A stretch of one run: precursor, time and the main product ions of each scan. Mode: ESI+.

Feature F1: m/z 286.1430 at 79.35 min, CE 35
strong (>30%): 201.0242 202.0023 202.9793
weak (<5%): 135.0064 135.9579

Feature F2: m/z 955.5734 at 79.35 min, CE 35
strong (>30%): 337.3222 478.2441 479.1929 898.8067
medium (5-30%): 338.1898 910.2833 923.1494
weak (<5%): 338.8456 423.0153 671.4401 882.0370 890.6406 895.4043 899.5139 938.5562

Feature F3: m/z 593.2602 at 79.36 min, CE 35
strong (>30%): 308.1733
medium (5-30%): 309.1629

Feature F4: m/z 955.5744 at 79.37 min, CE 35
strong (>30%): 337.2614 478.1577
medium (5-30%): 814.8141
weak (<5%): 716.1357 923.1680

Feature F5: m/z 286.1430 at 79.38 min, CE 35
strong (>30%): 201.0527 202.0084 203.0418
weak (<5%): 135.0323 135.9674 151.1635

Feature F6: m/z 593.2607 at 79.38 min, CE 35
strong (>30%): 308.1501
medium (5-30%): 309.1692

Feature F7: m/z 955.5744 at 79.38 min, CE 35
strong (>30%): 338.2269 478.0850 479.2126 923.3030
medium (5-30%): 337.1727 567.2960 861.1593 870.7657 878.4521 880.6691 898.6118 914.6264 937.9290
weak (<5%): 343.0555 589.4949 659.8882 671.5974 793.4252 896.0573 910.6670 912.4150 924.2311 945.3928

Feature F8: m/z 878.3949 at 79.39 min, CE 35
strong (>30%): 378.1600 739.3771 817.9390 818.7597 832.5085 860.5003 861.4006
medium (5-30%): 304.1880 467.0708 474.2965 506.3524 510.2310 547.2240 594.3599 609.3444 654.9776 675.1730 710.6844 729.2787 756.4389 781.6262 788.9243 828.6478 858.8016

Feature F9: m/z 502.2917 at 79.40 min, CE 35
strong (>30%): 361.3095
medium (5-30%): 484.1982
weak (<5%): 269.2348

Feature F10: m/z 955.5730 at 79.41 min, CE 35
strong (>30%): 337.3507 478.2438
medium (5-30%): 460.4727
weak (<5%): 306.2679 625.6951 632.2206 641.5634 657.4608 827.4759 918.6763 926.5237

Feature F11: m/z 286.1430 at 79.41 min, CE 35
strong (>30%): 201.1168 202.0516 203.0257
medium (5-30%): 134.9359
weak (<5%): 150.9791

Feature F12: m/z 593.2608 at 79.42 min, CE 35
strong (>30%): 308.1484
medium (5-30%): 309.1505

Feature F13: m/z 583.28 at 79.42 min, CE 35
strong (>30%): 286.2165 298.2553 565.2430 568.4099
medium (5-30%): 297.0951 343.1714 402.2670 547.4950 548.4766 566.3784
weak (<5%): 169.1630 226.9371 310.1864 387.1693 388.4525 393.2030 440.2504 501.5909 522.2762 523.5142 524.4666 550.2016 555.3371 569.2627

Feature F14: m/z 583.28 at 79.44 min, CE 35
strong (>30%): 286.1198 298.2512 565.3478 568.4249
medium (5-30%): 343.2049 402.2089 440.3459 539.4699 548.2493 566.3618 569.3784
weak (<5%): 201.0384 227.0849 297.1503 344.4213 384.2459 415.3622 458.1762 481.4465 495.4555 498.5956 509.8964 523.4599 524.5251 547.4302 555.3826

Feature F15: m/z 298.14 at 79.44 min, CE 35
strong (>30%): 227.1096
medium (5-30%): 97.9601 150.0502 279.2926
weak (<5%): 198.9779 280.1511

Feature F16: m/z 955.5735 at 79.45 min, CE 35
strong (>30%): 478.2190 479.3117
medium (5-30%): 304.1578 320.3131 337.2143 338.3271 386.9393 440.9205 671.2115 745.1327 751.9171 762.7165 813.0778 819.2401 870.4157 898.3014 903.7366 941.7488
weak (<5%): 424.3818 460.2682 642.6947 655.3113 855.6799 928.3404

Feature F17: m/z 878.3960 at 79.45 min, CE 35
strong (>30%): 539.4039 578.6208 644.9658 778.6924 781.6020 798.4483 829.4192 860.3925
medium (5-30%): 420.4056 473.1385 580.1285 594.5931 607.4276 619.6313 622.3408 632.5154 650.3073 688.4142 696.4987 761.8533 763.5685 780.8273 835.4330 844.7678 861.7774

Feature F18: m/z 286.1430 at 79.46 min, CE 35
strong (>30%): 201.0877
weak (<5%): 134.8895

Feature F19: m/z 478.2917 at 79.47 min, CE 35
strong (>30%): 337.3605
medium (5-30%): 460.2265

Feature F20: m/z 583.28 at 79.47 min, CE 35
strong (>30%): 286.2445 298.2374 565.3432 568.3774
medium (5-30%): 227.1014 297.3045 343.2144 402.2964 523.4337 566.4016 569.3135
weak (<5%): 201.1133 304.3035 389.8333 403.2495 522.3560 537.3663 538.5994 547.5412 548.3793 571.1713

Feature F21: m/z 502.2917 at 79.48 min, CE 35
strong (>30%): 361.2982
medium (5-30%): 484.3511

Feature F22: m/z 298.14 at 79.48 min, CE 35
strong (>30%): 227.0366
medium (5-30%): 97.8991 150.0662 279.3013
weak (<5%): 199.0307

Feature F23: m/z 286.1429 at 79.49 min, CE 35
strong (>30%): 201.0068
weak (<5%): 134.9662

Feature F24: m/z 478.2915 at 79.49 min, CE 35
strong (>30%): 337.2828
medium (5-30%): 460.3036

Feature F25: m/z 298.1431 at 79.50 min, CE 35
strong (>30%): 227.0479
medium (5-30%): 97.9002 150.0674
weak (<5%): 229.1806 279.2094

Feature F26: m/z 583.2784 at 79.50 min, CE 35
strong (>30%): 286.2000 298.2200 299.2486 565.5226 568.3782
medium (5-30%): 226.9595 287.1916 343.2588 402.3177 566.4892 569.3225
weak (<5%): 201.2482 228.1620 297.3358 344.2582 352.3543 403.3860 505.2922 510.3288 522.8041 523.4578 525.4789 540.2746 549.2632 555.5749 570.4124

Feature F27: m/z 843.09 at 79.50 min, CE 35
strong (>30%): 441.3857 451.3234 482.3959 507.3702 508.0619 540.1676 558.2633 620.1332 623.6436 678.4383 680.4164 783.8210
medium (5-30%): 399.2861 443.4457 446.9643 496.1411 509.3495 544.2672 545.2072 554.3116 582.5574 593.2294 726.5612 756.1314 784.4610 824.4869 825.6680

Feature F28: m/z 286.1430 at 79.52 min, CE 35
strong (>30%): 201.0014

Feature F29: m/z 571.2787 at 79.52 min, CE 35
strong (>30%): 286.1686
medium (5-30%): 201.0967

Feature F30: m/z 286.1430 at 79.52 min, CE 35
strong (>30%): 200.9956 202.0192
weak (<5%): 135.0478

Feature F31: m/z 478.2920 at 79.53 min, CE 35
strong (>30%): 337.2847
medium (5-30%): 460.2891

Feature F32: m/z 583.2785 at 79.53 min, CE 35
strong (>30%): 298.1270 299.2492
medium (5-30%): 227.1406 286.1527 287.1265 343.2056 402.2466 565.4073 566.3530 568.2840 569.2382
weak (<5%): 201.0811 202.0609 403.2911 539.3812 548.1027 567.4307

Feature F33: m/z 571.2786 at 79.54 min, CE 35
strong (>30%): 286.1738
medium (5-30%): 201.0220

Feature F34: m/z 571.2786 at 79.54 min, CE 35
strong (>30%): 286.1617 287.2247
medium (5-30%): 200.9706

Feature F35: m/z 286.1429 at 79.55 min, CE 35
strong (>30%): 201.0489 202.1185
weak (<5%): 134.9867

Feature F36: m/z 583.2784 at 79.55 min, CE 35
strong (>30%): 298.1505 299.1148
medium (5-30%): 227.0565 286.2277 287.2010 403.2595 565.3563 566.3694 568.3586 569.3717
weak (<5%): 201.0439 334.2532 343.2513 402.3154 547.3458 549.4405

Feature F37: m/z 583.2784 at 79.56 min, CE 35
strong (>30%): 286.1525 300.2330
medium (5-30%): 201.0293 287.2427 298.2679 299.2128 566.3969 567.3521
weak (<5%): 288.3057 344.3824 500.2621 569.3409 570.4570

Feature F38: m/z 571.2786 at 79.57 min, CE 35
strong (>30%): 286.1775
medium (5-30%): 201.0346

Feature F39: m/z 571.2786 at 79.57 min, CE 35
strong (>30%): 286.1794
medium (5-30%): 201.0686

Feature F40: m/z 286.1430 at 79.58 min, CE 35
strong (>30%): 201.0348 202.0919
weak (<5%): 135.0546

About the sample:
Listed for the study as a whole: food metagenome, blank sample
Mass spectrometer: LTQ-FT (Thermo Fisher Scientific)
Run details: organism: food metagenome; food: Pork sausage Vienna
Title: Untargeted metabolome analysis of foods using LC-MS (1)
